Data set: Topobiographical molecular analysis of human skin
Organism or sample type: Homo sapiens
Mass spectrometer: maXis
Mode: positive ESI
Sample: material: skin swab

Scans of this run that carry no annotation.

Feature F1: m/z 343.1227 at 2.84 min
97.029 ... 5; 105.034 ... 4; 109.025 ... 4; 123.007 ... 3; 123.044 ... 4; 125.025 ... 4; 125.069 ... 3; 127.041 ... 4; 155.071 ... 6; 163.076 ... 29; 164.078 ... 5; 165.088 ... 3; 181.049 ... 100; 182.054 ... 6; 185.166 ... 4; 199.059 ... 8; 200.067 ... 3; 261.052 ... 3; 297.192 ... 4; 325.091 ... 19; 326.096 ... 7; 341.197 ... 5

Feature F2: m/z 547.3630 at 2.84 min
133.086 ... 100; 134.092 ... 14; 167.077 ... 12; 175.093 ... 16; 177.109 ... 64; 221.138 ... 38; 222.139 ... 13; 255.139 ... 10; 261.158 ... 10; 265.165 ... 23; 267.174 ... 15; 280.974 ... 10; 309.191 ... 26; 353.218 ... 22; 371.226 ... 12; 391.740 ... 10; 397.234 ... 10; 459.280 ... 19; 503.303 ... 19; 544.318 ... 12; 545.193 ... 36; 545.847 ... 12

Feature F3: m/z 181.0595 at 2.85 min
107.049 ... 100; 108.020 ... 63; 110.036 ... 68; 133.007 ... 50; 138.031 ... 60; 141.960 ... 45; 145.106 ... 73; 151.050 ... 53; 153.055 ... 98; 154.063 ... 53; 159.965 ... 55; 160.073 ... 60; 163.113 ... 55; 171.075 ... 53; 172.068 ... 43

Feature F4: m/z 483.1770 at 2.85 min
110.038 ... 12; 129.034 ... 8; 137.058 ... 12; 143.063 ... 8; 150.984 ... 9; 151.039 ... 9; 153.054 ... 11; 171.061 ... 7; 172.061 ... 7; 181.050 ... 100; 182.054 ... 26; 184.062 ... 7; 199.060 ... 16; 207.067 ... 14; 231.066 ... 30; 241.063 ... 11; 249.073 ... 10; 279.054 ... 8; 283.080 ... 16; 325.093 ... 12; 343.103 ... 24; 344.105 ... 11

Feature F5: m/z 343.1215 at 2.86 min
95.049 ... 3; 105.032 ... 8; 110.035 ... 5; 123.006 ... 3; 127.040 ... 3; 140.047 ... 6; 145.049 ... 3; 153.054 ... 4; 155.070 ... 8; 156.073 ... 2; 163.075 ... 20; 164.078 ... 3; 171.060 ... 2; 181.049 ... 100; 182.054 ... 14; 183.056 ... 2; 199.060 ... 9; 325.093 ... 12; 326.092 ... 4; 327.096 ... 2; 341.190 ... 4; 341.262 ... 3

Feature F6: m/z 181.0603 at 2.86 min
97.968 ... 33; 109.026 ... 39; 110.034 ... 33; 123.007 ... 30; 125.098 ... 33; 126.059 ... 37; 137.024 ... 31; 137.100 ... 25; 138.033 ... 37; 139.970 ... 36; 147.050 ... 31; 153.053 ... 100; 163.088 ... 30; 165.088 ... 36; 171.071 ... 34; 174.075 ... 33

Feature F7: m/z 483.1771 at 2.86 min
108.020 ... 12; 110.035 ... 7; 141.113 ... 7; 143.147 ... 7; 151.037 ... 41; 153.055 ... 20; 166.028 ... 10; 181.050 ... 100; 182.050 ... 17; 231.065 ... 15; 232.063 ... 13; 242.069 ... 7; 249.074 ... 10; 249.111 ... 8; 261.074 ... 7; 283.082 ... 10; 295.080 ... 10; 337.104 ... 12; 343.104 ... 13; 479.251 ... 8; 481.231 ... 10; 481.266 ... 24

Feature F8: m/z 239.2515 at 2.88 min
91.054 ... 47; 139.143 ... 40; 143.111 ... 47; 150.928 ... 45; 153.090 ... 51; 157.066 ... 40; 163.077 ... 100; 177.092 ... 57; 179.144 ... 38; 181.049 ... 32; 187.076 ... 43; 189.091 ... 51; 195.123 ... 40; 205.115 ... 40; 219.063 ... 53; 219.101 ... 40; 226.936 ... 43; 237.112 ... 43

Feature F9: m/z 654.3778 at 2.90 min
128.076 ... 65; 239.062 ... 84; 249.110 ... 71; 262.135 ... 65; 263.024 ... 71; 284.132 ... 68; 307.160 ... 77; 327.167 ... 71; 342.129 ... 68; 351.172 ... 71; 524.222 ... 71; 525.028 ... 68; 534.979 ... 81; 537.764 ... 74; 562.246 ... 68; 587.577 ... 71; 609.331 ... 74; 609.385 ... 84; 609.832 ... 74; 614.258 ... 68; 652.303 ... 100; 652.529 ... 68

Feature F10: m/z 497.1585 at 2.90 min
120.101 ... 5; 138.029 ... 7; 140.050 ... 9; 153.055 ... 19; 155.070 ... 7; 169.067 ... 5; 181.049 ... 100; 182.055 ... 11; 199.060 ... 17; 283.148 ... 7; 298.145 ... 8; 325.091 ... 15; 326.099 ... 6; 337.102 ... 17; 338.220 ... 5; 341.229 ... 6; 343.101 ... 20; 344.103 ... 11; 357.170 ... 5; 363.665 ... 5; 389.143 ... 5; 495.207 ... 8

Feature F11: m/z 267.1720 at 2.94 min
156.068 ... 48; 182.109 ... 100; 184.101 ... 36; 185.110 ... 45; 191.114 ... 43; 202.096 ... 41; 217.044 ... 28; 219.086 ... 34; 231.144 ... 33; 249.107 ... 62; 249.140 ... 28; 265.146 ... 47

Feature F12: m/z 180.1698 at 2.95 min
100.993 ... 4; 101.095 ... 5; 102.099 ... 4; 107.070 ... 62; 108.071 ... 10; 110.054 ... 4; 113.029 ... 4; 118.043 ... 4; 119.054 ... 11; 126.043 ... 7; 128.058 ... 8; 129.025 ... 4; 139.061 ... 3; 141.073 ... 4; 145.017 ... 4; 145.122 ... 4; 147.041 ... 9; 154.074 ... 31; 161.060 ... 6; 163.133 ... 100; 164.137 ... 7; 177.123 ... 4

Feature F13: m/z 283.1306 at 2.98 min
109.066 ... 58; 111.121 ... 67; 117.090 ... 56; 119.049 ... 58; 127.112 ... 64; 135.046 ... 72; 145.065 ... 56; 149.070 ... 75; 149.133 ... 69; 153.129 ... 58; 160.005 ... 64; 179.108 ... 67; 181.090 ... 61; 187.081 ... 78; 227.119 ... 64; 228.135 ... 100; 237.083 ... 83; 237.178 ... 58; 243.078 ... 86; 251.169 ... 100; 261.238 ... 67; 269.131 ... 58

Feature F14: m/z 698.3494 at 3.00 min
119.046 ... 22; 120.081 ... 100; 130.064 ... 60; 132.081 ... 24; 136.074 ... 70; 141.100 ... 28; 155.081 ... 23; 159.093 ... 50; 214.131 ... 23; 257.154 ... 22; 272.108 ... 21; 308.136 ... 27; 325.163 ... 22; 678.312 ... 22; 688.924 ... 27; 692.091 ... 25; 692.313 ... 60; 692.712 ... 22; 692.910 ... 35; 694.911 ... 24; 695.102 ... 25; 696.729 ... 20

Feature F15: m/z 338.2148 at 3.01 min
113.061 ... 6; 133.086 ... 17; 134.096 ... 6; 144.078 ... 17; 188.104 ... 18; 205.098 ... 6; 218.128 ... 6; 232.131 ... 12; 241.134 ... 7; 254.141 ... 10; 276.157 ... 8; 285.159 ... 7; 293.143 ... 6; 305.220 ... 7; 318.221 ... 6; 318.697 ... 22; 319.194 ... 11; 327.171 ... 6; 327.221 ... 9; 329.187 ... 100; 329.690 ... 25; 330.192 ... 7

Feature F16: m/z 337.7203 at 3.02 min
102.066 ... 6; 133.088 ... 13; 166.089 ... 14; 175.094 ... 7; 177.111 ... 8; 188.101 ... 19; 199.126 ... 8; 210.119 ... 28; 219.117 ... 7; 232.123 ... 11; 233.077 ... 8; 239.155 ... 7; 254.139 ... 17; 277.088 ... 11; 305.161 ... 7; 316.189 ... 8; 318.193 ... 37; 318.694 ... 17; 327.211 ... 7; 329.187 ... 100; 329.689 ... 60; 330.192 ... 20

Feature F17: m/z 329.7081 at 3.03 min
133.088 ... 10; 149.060 ... 48; 166.087 ... 15; 177.115 ... 12; 209.097 ... 10; 211.079 ... 22; 223.077 ... 14; 234.065 ... 13; 237.092 ... 47; 241.085 ... 22; 257.098 ... 23; 268.091 ... 11; 275.103 ... 13; 278.179 ... 12; 285.279 ... 15; 286.281 ... 11; 293.113 ... 18; 294.124 ... 18; 295.191 ... 12; 310.121 ... 16; 311.129 ... 100; 312.135 ... 22

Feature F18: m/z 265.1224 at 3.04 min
95.084 ... 10; 115.056 ... 34; 116.058 ... 18; 119.049 ... 14; 128.062 ... 18; 130.038 ... 12; 137.096 ... 15; 145.066 ... 30; 146.071 ... 12; 147.041 ... 17; 155.060 ... 14; 173.060 ... 53; 175.040 ... 18; 189.044 ... 11; 190.064 ... 32; 191.066 ... 15; 203.068 ... 28; 205.086 ... 100; 206.088 ... 12; 209.118 ... 28; 217.087 ... 38; 263.128 ... 11

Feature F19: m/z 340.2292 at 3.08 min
102.070 ... 9; 105.033 ... 8; 111.070 ... 14; 115.995 ... 8; 124.080 ... 15; 133.085 ... 100; 146.093 ... 9; 155.098 ... 33; 163.074 ... 40; 177.113 ... 78; 199.125 ... 46; 221.136 ... 42; 222.141 ... 11; 241.049 ... 9; 243.150 ... 39; 266.168 ... 9; 303.179 ... 8; 309.186 ... 28; 318.193 ... 8; 322.117 ... 9; 338.106 ... 12; 338.191 ... 13

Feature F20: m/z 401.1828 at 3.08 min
145.065 ... 5; 167.067 ... 7; 171.051 ... 5; 185.116 ... 9; 205.088 ... 7; 211.094 ... 100; 212.098 ... 19; 217.084 ... 7; 221.064 ... 8; 236.041 ... 5; 239.087 ... 12; 250.062 ... 8; 263.086 ... 5; 267.082 ... 5; 272.149 ... 9; 281.081 ... 5; 294.091 ... 7; 330.110 ... 6; 331.114 ... 8; 351.118 ... 8; 383.164 ... 14; 399.190 ... 6

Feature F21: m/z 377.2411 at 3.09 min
98.977 ... 5; 106.078 ... 6; 108.053 ... 5; 108.086 ... 5; 125.095 ... 21; 135.076 ... 5; 136.058 ... 6; 149.060 ... 8; 150.069 ... 14; 167.106 ... 9; 171.101 ... 100; 172.103 ... 14; 173.112 ... 5; 177.118 ... 5; 189.112 ... 99; 190.116 ... 17; 233.126 ... 8; 241.132 ... 7; 248.138 ... 42; 249.137 ... 8; 360.707 ... 5; 375.180 ... 8

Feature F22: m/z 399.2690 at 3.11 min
129.056 ... 5; 133.086 ... 10; 177.110 ... 7; 221.139 ... 4; 239.090 ... 8; 252.126 ... 4; 263.148 ... 4; 296.158 ... 4; 315.087 ... 4; 347.164 ... 5; 382.219 ... 32; 382.722 ... 13; 383.151 ... 4; 383.225 ... 4; 390.734 ... 60; 391.199 ... 5; 391.231 ... 25; 391.736 ... 8; 392.232 ... 6; 393.211 ... 100; 393.711 ... 33; 394.216 ... 10

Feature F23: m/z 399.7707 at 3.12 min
99.042 ... 6; 111.044 ... 7; 133.087 ... 12; 185.114 ... 8; 202.061 ... 4; 219.121 ... 5; 221.140 ... 7; 239.087 ... 8; 252.126 ... 8; 296.153 ... 6; 318.166 ... 5; 347.171 ... 6; 349.187 ... 11; 382.220 ... 55; 382.721 ... 24; 390.733 ... 75; 391.195 ... 8; 391.235 ... 15; 391.735 ... 12; 393.211 ... 100; 393.712 ... 49; 394.212 ... 11

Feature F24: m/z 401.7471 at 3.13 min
133.085 ... 11; 177.111 ... 6; 185.115 ... 9; 217.087 ... 7; 239.088 ... 15; 247.099 ... 6; 274.141 ... 11; 296.150 ... 6; 318.168 ... 7; 329.686 ... 6; 349.180 ... 6; 375.198 ... 6; 382.219 ... 24; 382.719 ... 8; 390.734 ... 27; 391.236 ... 13; 391.731 ... 6; 393.211 ... 100; 393.712 ... 48; 394.208 ... 16; 399.757 ... 7; 400.242 ... 9

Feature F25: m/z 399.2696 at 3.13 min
99.044 ... 9; 133.082 ... 12; 151.038 ... 18; 157.078 ... 8; 185.115 ... 20; 196.087 ... 10; 239.090 ... 23; 243.130 ... 16; 247.090 ... 11; 252.128 ... 12; 285.162 ... 12; 309.682 ... 9; 315.086 ... 10; 347.168 ... 11; 382.219 ... 30; 382.721 ... 21; 390.733 ... 65; 391.232 ... 38; 391.730 ... 15; 393.213 ... 100; 393.713 ... 43; 394.218 ... 15

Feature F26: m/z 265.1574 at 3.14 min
102.046 ... 30; 124.084 ... 30; 161.055 ... 36; 163.110 ... 31; 167.111 ... 31; 173.060 ... 36; 186.964 ... 28; 191.112 ... 39; 196.124 ... 28; 201.057 ... 37; 205.089 ... 33; 206.089 ... 24; 207.176 ... 28; 209.118 ... 100; 211.042 ... 42; 225.140 ... 34; 228.187 ... 33; 229.139 ... 25; 236.080 ... 31; 249.147 ... 57

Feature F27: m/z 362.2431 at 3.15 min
105.034 ... 19; 124.082 ... 11; 133.084 ... 77; 146.094 ... 12; 155.100 ... 44; 163.075 ... 40; 164.078 ... 16; 165.077 ... 7; 175.094 ... 7; 177.114 ... 55; 178.116 ... 14; 185.115 ... 7; 199.124 ... 66; 221.137 ... 100; 222.138 ... 9; 237.131 ... 8; 243.149 ... 38; 244.145 ... 7; 265.164 ... 40; 283.179 ... 9; 309.187 ... 17; 340.211 ... 15

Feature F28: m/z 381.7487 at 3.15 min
133.086 ... 25; 155.104 ... 9; 165.089 ... 8; 166.088 ... 10; 177.111 ... 17; 210.115 ... 9; 219.122 ... 9; 221.138 ... 20; 232.130 ... 22; 276.158 ... 12; 298.169 ... 8; 362.223 ... 36; 362.722 ... 37; 370.736 ... 33; 371.196 ... 9; 371.234 ... 11; 373.213 ... 100; 373.715 ... 40; 374.216 ... 13; 379.179 ... 7; 379.256 ... 9; 380.167 ... 8

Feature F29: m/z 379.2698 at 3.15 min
133.084 ... 9; 166.087 ... 6; 177.113 ... 7; 188.106 ... 8; 199.127 ... 12; 210.115 ... 10; 254.138 ... 17; 265.161 ... 20; 276.156 ... 6; 277.092 ... 8; 318.188 ... 11; 362.222 ... 59; 362.727 ... 26; 363.220 ... 11; 368.729 ... 10; 370.735 ... 95; 371.203 ... 8; 371.237 ... 31; 371.743 ... 9; 373.212 ... 100; 373.713 ... 36; 377.157 ... 7

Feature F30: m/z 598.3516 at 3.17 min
119.048 ... 46; 136.075 ... 100; 159.090 ... 42; 171.149 ... 98; 199.144 ... 58; 233.081 ... 33; 256.143 ... 74; 268.138 ... 39; 284.140 ... 29; 344.679 ... 52; 362.208 ... 53; 363.214 ... 39; 367.178 ... 29; 385.186 ... 26; 418.220 ... 34; 434.225 ... 27; 499.251 ... 49; 551.294 ... 40; 552.292 ... 30; 590.303 ... 41; 596.183 ... 26; 596.342 ... 35

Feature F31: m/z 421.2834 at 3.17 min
133.085 ... 10; 177.112 ... 6; 263.150 ... 5; 274.137 ... 9; 296.153 ... 9; 331.172 ... 7; 347.170 ... 7; 349.187 ... 8; 371.194 ... 5; 375.191 ... 7; 382.220 ... 5; 391.193 ... 7; 393.204 ... 5; 404.233 ... 67; 404.734 ... 37; 405.232 ... 6; 412.746 ... 92; 413.249 ... 33; 413.748 ... 15; 415.224 ... 100; 415.724 ... 51; 416.228 ... 11

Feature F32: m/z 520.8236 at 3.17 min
133.086 ... 11; 157.088 ... 10; 166.087 ... 11; 196.127 ... 10; 209.103 ... 10; 239.087 ... 13; 254.140 ... 10; 261.131 ... 10; 283.181 ... 11; 287.129 ... 10; 375.198 ... 11; 458.263 ... 10; 475.194 ... 11; 508.290 ... 10; 509.809 ... 43; 510.307 ... 27; 512.282 ... 100; 512.783 ... 39; 513.286 ... 30; 513.784 ... 29; 518.319 ... 15; 518.820 ... 13

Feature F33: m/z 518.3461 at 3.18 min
112.047 ... 10; 133.085 ... 10; 216.095 ... 10; 242.072 ... 11; 280.141 ... 10; 305.161 ... 15; 349.183 ... 10; 423.214 ... 11; 437.235 ... 10; 437.854 ... 11; 499.196 ... 10; 501.287 ... 30; 501.791 ... 12; 502.293 ... 10; 509.676 ... 10; 509.802 ... 70; 510.307 ... 34; 510.807 ... 18; 511.288 ... 10; 512.281 ... 100; 512.780 ... 31; 515.785 ... 10

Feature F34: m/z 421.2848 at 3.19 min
133.086 ... 20; 166.090 ... 6; 177.111 ... 6; 265.108 ... 6; 287.149 ... 6; 296.155 ... 8; 305.154 ... 7; 307.684 ... 6; 318.164 ... 10; 351.206 ... 6; 355.114 ... 6; 390.730 ... 6; 404.235 ... 44; 404.732 ... 20; 405.237 ... 6; 412.746 ... 80; 413.247 ... 43; 413.318 ... 6; 413.747 ... 12; 415.224 ... 100; 415.725 ... 55; 416.227 ... 8

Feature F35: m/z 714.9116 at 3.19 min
181.049 ... 94; 214.122 ... 100; 215.115 ... 58; 244.092 ... 81; 271.104 ... 48; 272.161 ... 52; 284.910 ... 48; 313.194 ... 54; 329.184 ... 54; 343.096 ... 88; 344.141 ... 87; 382.220 ... 60; 384.232 ... 48; 414.209 ... 50; 415.138 ... 54; 423.741 ... 52; 598.845 ... 50; 603.207 ... 54; 656.310 ... 50; 707.354 ... 48; 712.304 ... 58; 713.244 ... 56

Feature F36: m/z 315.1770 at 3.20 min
97.030 ... 4; 103.053 ... 8; 105.032 ... 11; 105.070 ... 13; 107.049 ... 100; 108.052 ... 13; 115.053 ... 6; 121.065 ... 8; 133.065 ... 73; 134.068 ... 13; 148.084 ... 4; 149.060 ... 33; 149.094 ... 4; 150.061 ... 12; 177.090 ... 12; 178.096 ... 6; 191.108 ... 10; 191.147 ... 5; 211.073 ... 5; 213.107 ... 4; 280.156 ... 7; 297.148 ... 10

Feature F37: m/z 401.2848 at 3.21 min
133.087 ... 18; 177.110 ... 11; 185.113 ... 11; 188.104 ... 7; 199.125 ... 14; 239.087 ... 12; 253.174 ... 8; 254.140 ... 8; 263.145 ... 10; 328.164 ... 9; 351.200 ... 10; 384.236 ... 39; 384.738 ... 20; 390.730 ... 13; 392.748 ... 85; 393.250 ... 30; 393.755 ... 11; 394.238 ... 9; 395.225 ... 100; 395.727 ... 43; 396.228 ... 14; 399.168 ... 10

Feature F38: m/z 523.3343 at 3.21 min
111.044 ... 47; 137.060 ... 36; 195.125 ... 54; 221.142 ... 61; 239.146 ... 50; 316.673 ... 36; 347.193 ... 36; 365.143 ... 44; 371.224 ... 41; 393.212 ... 47; 437.235 ... 44; 438.786 ... 44; 448.264 ... 61; 501.288 ... 53; 501.321 ... 50; 512.282 ... 100; 512.783 ... 79; 513.283 ... 47; 514.310 ... 61; 520.267 ... 70; 520.796 ... 70; 521.300 ... 57

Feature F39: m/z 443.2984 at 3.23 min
133.085 ... 19; 155.070 ... 8; 177.111 ... 7; 253.152 ... 6; 296.152 ... 9; 305.156 ... 8; 331.170 ... 6; 347.172 ... 6; 349.186 ... 7; 376.204 ... 7; 391.193 ... 6; 415.230 ... 7; 426.245 ... 37; 426.745 ... 25; 434.758 ... 93; 435.220 ... 9; 435.263 ... 54; 435.760 ... 35; 436.258 ... 9; 437.238 ... 100; 437.738 ... 26; 438.237 ... 8

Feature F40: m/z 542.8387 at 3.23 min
133.087 ... 15; 177.113 ... 11; 261.131 ... 10; 305.157 ... 16; 349.179 ... 12; 393.212 ... 12; 437.237 ... 10; 481.267 ... 11; 510.008 ... 10; 523.303 ... 16; 523.808 ... 13; 531.817 ... 35; 531.868 ... 12; 532.319 ... 32; 532.815 ... 12; 533.315 ... 14; 534.297 ... 44; 534.796 ... 100; 535.292 ... 27; 540.334 ... 36; 540.828 ... 19; 541.335 ... 16

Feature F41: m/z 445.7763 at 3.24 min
133.085 ... 8; 144.078 ... 4; 177.114 ... 5; 233.079 ... 100; 234.082 ... 23; 239.088 ... 4; 318.163 ... 5; 331.170 ... 5; 349.183 ... 5; 375.198 ... 6; 391.187 ... 6; 426.248 ... 17; 434.759 ... 16; 435.224 ... 5; 435.260 ... 11; 435.767 ... 8; 437.236 ... 57; 437.738 ... 11; 438.240 ... 10; 443.120 ... 4; 443.278 ... 8; 443.776 ... 11

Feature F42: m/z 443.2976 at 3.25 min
97.026 ... 2; 113.881 ... 2; 133.085 ... 3; 233.078 ... 100; 234.082 ... 17; 237.120 ... 2; 275.093 ... 2; 287.149 ... 3; 318.672 ... 2; 381.728 ... 2; 426.246 ... 6; 426.744 ... 4; 434.760 ... 13; 435.263 ... 4; 435.768 ... 3; 437.237 ... 18; 437.739 ... 10

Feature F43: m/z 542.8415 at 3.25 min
133.087 ... 13; 153.054 ... 11; 177.110 ... 12; 181.050 ... 100; 182.047 ... 13; 185.082 ... 28; 199.060 ... 28; 261.130 ... 13; 301.089 ... 12; 325.093 ... 11; 337.104 ... 24; 343.103 ... 72; 344.101 ... 19; 523.306 ... 19; 523.805 ... 16; 527.176 ... 32; 528.178 ... 14; 531.815 ... 13; 532.841 ... 14; 534.295 ... 50; 534.802 ... 21; 540.329 ... 21

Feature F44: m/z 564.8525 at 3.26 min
113.059 ... 12; 133.087 ... 15; 181.049 ... 26; 199.059 ... 14; 207.137 ... 10; 261.131 ... 13; 305.166 ... 10; 325.095 ... 11; 343.102 ... 15; 349.184 ... 14; 437.235 ... 16; 525.285 ... 9; 545.320 ... 17; 553.830 ... 78; 554.328 ... 48; 554.830 ... 17; 556.309 ... 100; 556.809 ... 33; 557.306 ... 25; 562.342 ... 64; 562.844 ... 45; 563.340 ... 15

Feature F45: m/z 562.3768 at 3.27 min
111.043 ... 10; 133.085 ... 15; 217.103 ... 23; 233.078 ... 19; 239.133 ... 11; 261.123 ... 25; 269.137 ... 17; 305.157 ... 13; 349.181 ... 13; 351.177 ... 13; 375.194 ... 10; 437.233 ... 21; 545.316 ... 15; 545.823 ... 22; 553.831 ... 100; 554.323 ... 30; 554.833 ... 14; 555.333 ... 27; 556.309 ... 97; 556.810 ... 45; 557.314 ... 23; 560.141 ... 17

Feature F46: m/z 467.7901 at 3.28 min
133.084 ... 14; 177.114 ... 8; 274.140 ... 7; 285.165 ... 8; 307.170 ... 9; 318.169 ... 6; 393.211 ... 9; 419.219 ... 9; 437.238 ... 8; 448.260 ... 15; 448.763 ... 12; 449.254 ... 7; 456.772 ... 53; 457.275 ... 34; 457.775 ... 18; 458.272 ... 9; 459.250 ... 100; 459.751 ... 44; 460.256 ... 19; 465.285 ... 30; 465.787 ... 17; 466.286 ... 12

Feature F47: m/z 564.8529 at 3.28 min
111.042 ... 19; 133.089 ... 23; 181.051 ... 67; 217.108 ... 22; 262.140 ... 20; 343.101 ... 43; 349.184 ... 22; 393.210 ... 28; 437.234 ... 58; 481.259 ... 22; 545.318 ... 45; 545.814 ... 37; 549.220 ... 19; 553.830 ... 100; 554.333 ... 53; 554.832 ... 43; 556.306 ... 96; 556.807 ... 98; 557.310 ... 19; 562.345 ... 64; 562.844 ... 63; 563.345 ... 18

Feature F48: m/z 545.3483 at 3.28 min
133.086 ... 36; 139.070 ... 10; 177.111 ... 13; 181.049 ... 30; 201.052 ... 10; 206.113 ... 9; 211.106 ... 9; 225.053 ... 9; 233.078 ... 40; 239.150 ... 15; 243.118 ... 10; 265.165 ... 15; 287.149 ... 24; 328.222 ... 10; 335.185 ... 9; 337.105 ... 100; 338.106 ... 29; 343.104 ... 13; 492.802 ... 12; 534.292 ... 19; 534.787 ... 14; 542.812 ... 13

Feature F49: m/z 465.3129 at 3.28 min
89.058 ... 6; 121.025 ... 6; 133.085 ... 13; 177.111 ... 12; 283.081 ... 10; 331.171 ... 6; 337.708 ... 6; 340.183 ... 8; 347.169 ... 6; 375.198 ... 6; 391.193 ... 7; 448.260 ... 20; 448.767 ... 7; 456.770 ... 87; 457.275 ... 48; 457.774 ... 17; 458.275 ... 13; 459.249 ... 100; 459.751 ... 37; 460.257 ... 13; 462.832 ... 6; 463.243 ... 7

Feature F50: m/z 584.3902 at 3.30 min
111.042 ... 12; 133.084 ... 33; 155.067 ... 20; 287.150 ... 11; 305.154 ... 22; 375.205 ... 13; 393.208 ... 27; 437.236 ... 26; 438.240 ... 14; 478.220 ... 17; 525.286 ... 12; 564.283 ... 13; 567.326 ... 16; 567.834 ... 28; 575.844 ... 100; 576.344 ... 55; 576.848 ... 21; 577.359 ... 17; 578.322 ... 87; 578.821 ... 80; 579.323 ... 25; 579.827 ... 15

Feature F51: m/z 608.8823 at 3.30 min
133.087 ... 56; 261.131 ... 19; 283.180 ... 15; 286.130 ... 16; 288.148 ... 22; 305.158 ... 26; 331.179 ... 18; 349.182 ... 25; 437.237 ... 39; 481.258 ... 26; 482.261 ... 16; 558.336 ... 17; 597.858 ... 56; 597.921 ... 15; 598.357 ... 52; 600.338 ... 77; 600.837 ... 52; 601.338 ... 36; 606.369 ... 75; 606.869 ... 100; 607.233 ... 15; 607.379 ... 39

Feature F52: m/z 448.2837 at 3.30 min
133.084 ... 42; 144.076 ... 27; 177.114 ... 32; 210.117 ... 18; 218.102 ... 20; 233.079 ... 29; 239.091 ... 26; 243.149 ... 31; 260.159 ... 20; 262.126 ... 32; 285.163 ... 31; 298.172 ... 50; 309.185 ... 29; 331.172 ... 26; 422.928 ... 19; 429.264 ... 38; 436.776 ... 75; 437.231 ... 25; 437.277 ... 55; 439.253 ... 100; 439.755 ... 55; 440.257 ... 32

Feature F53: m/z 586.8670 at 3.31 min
131.075 ... 11; 133.085 ... 22; 181.048 ... 23; 261.132 ... 17; 343.100 ... 9; 349.184 ... 11; 393.211 ... 16; 437.234 ... 26; 481.261 ... 11; 525.286 ... 11; 536.309 ... 9; 567.340 ... 14; 567.827 ... 10; 575.844 ... 51; 576.345 ... 39; 576.848 ... 34; 578.321 ... 100; 578.823 ... 42; 579.324 ... 11; 584.358 ... 88; 584.859 ... 47; 585.362 ... 15

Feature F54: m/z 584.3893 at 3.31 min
133.084 ... 37; 137.060 ... 15; 181.051 ... 25; 261.127 ... 15; 305.161 ... 24; 325.087 ... 28; 343.099 ... 22; 349.181 ... 23; 393.211 ... 37; 437.231 ... 19; 478.781 ... 18; 482.269 ... 17; 567.336 ... 28; 567.833 ... 15; 575.843 ... 59; 576.345 ... 52; 576.412 ... 15; 576.850 ... 20; 577.347 ... 19; 578.322 ... 100; 578.823 ... 60; 579.321 ... 17

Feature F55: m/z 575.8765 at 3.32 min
133.085 ... 16; 195.126 ... 12; 199.078 ... 13; 287.154 ... 11; 294.169 ... 11; 329.185 ... 11; 330.136 ... 15; 337.099 ... 14; 365.138 ... 21; 365.199 ... 11; 393.216 ... 16; 403.258 ... 19; 437.242 ... 22; 459.279 ... 11; 481.260 ... 13; 554.336 ... 11; 567.331 ... 100; 567.834 ... 30; 568.333 ... 14; 573.281 ... 29; 573.793 ... 17; 574.284 ... 13

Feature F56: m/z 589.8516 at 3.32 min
111.045 ... 28; 133.085 ... 35; 199.093 ... 22; 239.153 ... 16; 243.130 ... 18; 261.127 ... 19; 305.160 ... 17; 349.190 ... 16; 375.199 ... 22; 382.219 ... 19; 437.238 ... 22; 438.252 ... 17; 481.267 ... 16; 567.320 ... 18; 578.321 ... 73; 578.823 ... 36; 579.319 ... 16; 586.301 ... 17; 586.836 ... 74; 587.337 ... 100; 587.838 ... 36; 588.340 ... 32

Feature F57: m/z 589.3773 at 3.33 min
113.059 ... 21; 133.086 ... 85; 221.135 ... 25; 243.128 ... 19; 251.159 ... 21; 265.164 ... 19; 283.175 ... 23; 287.147 ... 24; 316.677 ... 24; 331.180 ... 21; 371.222 ... 20; 376.204 ... 19; 393.218 ... 30; 419.228 ... 18; 536.814 ... 20; 567.334 ... 31; 578.319 ... 48; 578.824 ... 25; 579.323 ... 30; 586.300 ... 27; 586.837 ... 100; 587.335 ... 76

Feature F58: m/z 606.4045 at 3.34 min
113.060 ... 10; 133.088 ... 31; 177.113 ... 17; 199.097 ... 10; 239.150 ... 10; 243.120 ... 12; 261.134 ... 14; 305.159 ... 18; 349.183 ... 13; 350.193 ... 9; 393.209 ... 15; 437.236 ... 13; 438.233 ... 10; 481.265 ... 12; 589.338 ... 26; 589.850 ... 24; 597.858 ... 81; 598.360 ... 57; 598.863 ... 21; 600.335 ... 100; 600.836 ... 60; 601.335 ... 16

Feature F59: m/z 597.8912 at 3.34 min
131.067 ... 20; 133.086 ... 58; 151.040 ... 51; 169.050 ... 20; 177.113 ... 36; 181.046 ... 23; 199.100 ... 24; 241.108 ... 21; 261.131 ... 25; 265.143 ... 68; 266.148 ... 31; 295.083 ... 21; 305.155 ... 23; 313.094 ... 100; 314.098 ... 46; 556.309 ... 20; 577.220 ... 21; 589.343 ... 81; 589.845 ... 87; 590.341 ... 33; 590.845 ... 20; 596.298 ... 21

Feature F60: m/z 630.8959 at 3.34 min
111.044 ... 10; 133.084 ... 15; 181.051 ... 18; 253.144 ... 11; 261.133 ... 13; 393.204 ... 15; 437.242 ... 13; 438.245 ... 13; 481.259 ... 17; 569.316 ... 20; 611.360 ... 33; 612.369 ... 10; 619.868 ... 39; 620.372 ... 26; 620.874 ... 11; 622.343 ... 34; 622.851 ... 23; 623.362 ... 12; 623.848 ... 11; 628.381 ... 100; 628.889 ... 54; 629.387 ... 32

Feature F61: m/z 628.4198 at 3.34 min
133.085 ... 82; 137.061 ... 42; 181.049 ... 32; 265.141 ... 37; 283.174 ... 28; 289.166 ... 28; 313.087 ... 38; 314.099 ... 41; 343.106 ... 41; 345.163 ... 38; 351.175 ... 30; 375.202 ... 28; 393.213 ... 28; 437.236 ... 69; 481.269 ... 27; 609.311 ... 44; 619.310 ... 34; 619.870 ... 77; 620.373 ... 100; 620.882 ... 71; 622.349 ... 88; 622.850 ... 88

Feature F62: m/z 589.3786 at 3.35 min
111.043 ... 50; 133.086 ... 100; 177.112 ... 40; 239.150 ... 27; 243.125 ... 18; 245.140 ... 23; 283.170 ... 16; 327.202 ... 22; 331.181 ... 19; 365.135 ... 19; 371.217 ... 16; 375.207 ... 25; 415.255 ... 16; 419.225 ... 23; 448.257 ... 19; 514.303 ... 17; 536.866 ... 15; 567.331 ... 21; 578.307 ... 22; 580.345 ... 19; 586.833 ... 41; 587.340 ... 21

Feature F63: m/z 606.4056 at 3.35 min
133.085 ... 33; 155.068 ... 10; 177.111 ... 11; 217.104 ... 13; 261.127 ... 9; 305.157 ... 18; 327.198 ... 9; 331.171 ... 13; 349.185 ... 13; 393.209 ... 18; 437.239 ... 10; 438.238 ... 10; 481.261 ... 18; 525.290 ... 13; 526.302 ... 9; 589.346 ... 20; 597.856 ... 100; 598.357 ... 66; 598.860 ... 32; 600.334 ... 98; 600.835 ... 46; 601.347 ... 21
